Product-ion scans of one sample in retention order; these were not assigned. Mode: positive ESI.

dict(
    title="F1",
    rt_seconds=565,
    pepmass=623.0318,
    mass_to_charge=np.array([289.9308, 331.9443, 351.9509, 393.9630, 413.9699, 415.9660, 455.9828, 457.9780, 475.9885, 477.9848, 540.0038, 541.0063, 558.0151, 623.0316]),
    intensity=np.array([8, 14, 11, 24, 16, 14, 21, 8, 25, 40, 100, 9, 32, 86])
)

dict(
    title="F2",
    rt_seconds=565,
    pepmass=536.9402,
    mass_to_charge=np.array([70.0314, 84.0491, 120.0542, 129.0766, 136.0504, 169.1124, 197.1097, 217.1160, 226.1385, 245.1146, 263.1251, 264.1283, 326.1619, 389.1798]),
    intensity=np.array([24, 14, 14, 22, 14, 28, 12, 18, 28, 11, 100, 18, 13, 17])
)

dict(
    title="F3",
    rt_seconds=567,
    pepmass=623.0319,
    mass_to_charge=np.array([289.9309, 331.9433, 351.9517, 393.9633, 413.9702, 415.9667, 455.9827, 457.9784, 475.9899, 477.9854, 540.0035, 541.0064, 558.0143, 623.0317]),
    intensity=np.array([8, 13, 10, 26, 16, 15, 20, 7, 23, 41, 100, 9, 32, 79])
)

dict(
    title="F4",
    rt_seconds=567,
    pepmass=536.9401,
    mass_to_charge=np.array([70.0314, 84.0505, 120.0543, 129.0763, 136.0501, 166.0640, 169.1118, 197.1093, 217.1170, 226.1386, 263.1255, 264.1275, 326.1578, 371.1633]),
    intensity=np.array([42, 10, 19, 58, 23, 16, 23, 22, 14, 24, 100, 26, 14, 9])
)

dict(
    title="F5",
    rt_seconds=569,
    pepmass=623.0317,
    mass_to_charge=np.array([289.9312, 331.9438, 351.9509, 393.9636, 413.9695, 415.9648, 455.9823, 457.9788, 475.9897, 477.9858, 540.0038, 541.0069, 558.0153, 623.0314]),
    intensity=np.array([7, 11, 8, 24, 15, 13, 20, 6, 22, 39, 100, 9, 36, 81])
)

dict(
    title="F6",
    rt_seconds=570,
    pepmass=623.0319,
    mass_to_charge=np.array([289.9309, 331.9443, 351.9511, 393.9639, 413.9709, 415.9663, 455.9830, 457.9790, 475.9897, 477.9856, 540.0038, 541.0047, 558.0142, 623.0309]),
    intensity=np.array([7, 13, 9, 23, 14, 14, 18, 8, 20, 37, 100, 10, 32, 86])
)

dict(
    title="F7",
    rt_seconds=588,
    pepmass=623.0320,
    mass_to_charge=np.array([289.9306, 331.9438, 351.9509, 393.9636, 413.9701, 415.9659, 455.9831, 457.9788, 475.9897, 477.9850, 540.0039, 541.0062, 558.0147, 623.0318]),
    intensity=np.array([7, 13, 10, 23, 15, 14, 20, 6, 23, 41, 100, 10, 33, 78])
)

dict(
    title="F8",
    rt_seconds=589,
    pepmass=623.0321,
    mass_to_charge=np.array([289.9310, 331.9434, 351.9517, 393.9640, 413.9702, 415.9662, 455.9826, 457.9771, 475.9890, 477.9851, 540.0037, 541.0062, 558.0145, 623.0310]),
    intensity=np.array([7, 14, 8, 23, 15, 15, 20, 6, 22, 37, 100, 10, 31, 84])
)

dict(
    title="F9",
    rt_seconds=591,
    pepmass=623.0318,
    mass_to_charge=np.array([289.9308, 331.9433, 351.9510, 393.9637, 413.9695, 415.9656, 455.9822, 457.9771, 475.9895, 477.9853, 540.0037, 541.0062, 558.0143, 623.0316]),
    intensity=np.array([7, 13, 9, 26, 16, 14, 21, 7, 22, 39, 100, 10, 32, 76])
)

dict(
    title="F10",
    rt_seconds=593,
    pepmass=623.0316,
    mass_to_charge=np.array([289.9306, 331.9433, 351.9507, 393.9634, 413.9702, 415.9648, 455.9825, 457.9780, 475.9892, 477.9846, 540.0036, 541.0057, 558.0148, 623.0309]),
    intensity=np.array([8, 14, 10, 25, 15, 14, 21, 7, 24, 39, 100, 10, 34, 80])
)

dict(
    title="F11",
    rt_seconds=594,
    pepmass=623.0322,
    mass_to_charge=np.array([289.9302, 331.9436, 351.9510, 393.9634, 413.9703, 415.9673, 455.9828, 457.9792, 475.9897, 477.9852, 540.0037, 541.0070, 558.0146, 623.0317]),
    intensity=np.array([7, 13, 10, 25, 15, 14, 21, 6, 24, 41, 100, 9, 36, 81])
)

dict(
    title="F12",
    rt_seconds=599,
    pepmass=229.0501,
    mass_to_charge=np.array([104.9830, 106.9812, 116.9872, 118.9828, 122.9974, 124.9926, 130.9745, 134.9982, 136.9936, 143.0051, 155.0062, 161.0172, 173.0178, 209.0418]),
    intensity=np.array([43, 26, 32, 19, 61, 92, 18, 100, 51, 21, 42, 32, 20, 32])
)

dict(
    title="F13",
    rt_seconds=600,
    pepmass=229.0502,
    mass_to_charge=np.array([104.9836, 106.9809, 116.9855, 122.9971, 124.9929, 130.9763, 132.9836, 134.9981, 136.9945, 149.0135, 155.0065, 161.0172, 173.0150, 209.0424]),
    intensity=np.array([29, 19, 44, 58, 81, 12, 10, 100, 40, 14, 44, 32, 21, 60])
)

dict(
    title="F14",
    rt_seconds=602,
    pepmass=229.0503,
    mass_to_charge=np.array([104.9836, 106.9799, 116.9855, 122.9967, 124.9931, 132.9814, 134.9982, 136.9939, 143.0050, 149.0144, 155.0076, 161.0159, 173.0175, 209.0415]),
    intensity=np.array([24, 13, 40, 67, 76, 23, 100, 67, 12, 13, 28, 31, 23, 34])
)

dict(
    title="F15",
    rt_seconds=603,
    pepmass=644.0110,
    mass_to_charge=np.array([155.0553, 197.1092, 211.1271, 355.9745, 622.0290, 644.0113]),
    intensity=np.array([6, 10, 12, 5, 19, 100])
)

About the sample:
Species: Staphylococcus sp.
MS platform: impact HD
Study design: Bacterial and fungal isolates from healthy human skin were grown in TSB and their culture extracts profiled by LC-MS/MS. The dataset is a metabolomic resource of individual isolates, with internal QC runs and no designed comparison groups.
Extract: SPE HLB, 100% MeOH elution
Material: culture extract of skin isolate
Setting: human skin isolate
Medium: TSB
Study: Human Skin Microbiome Isolates
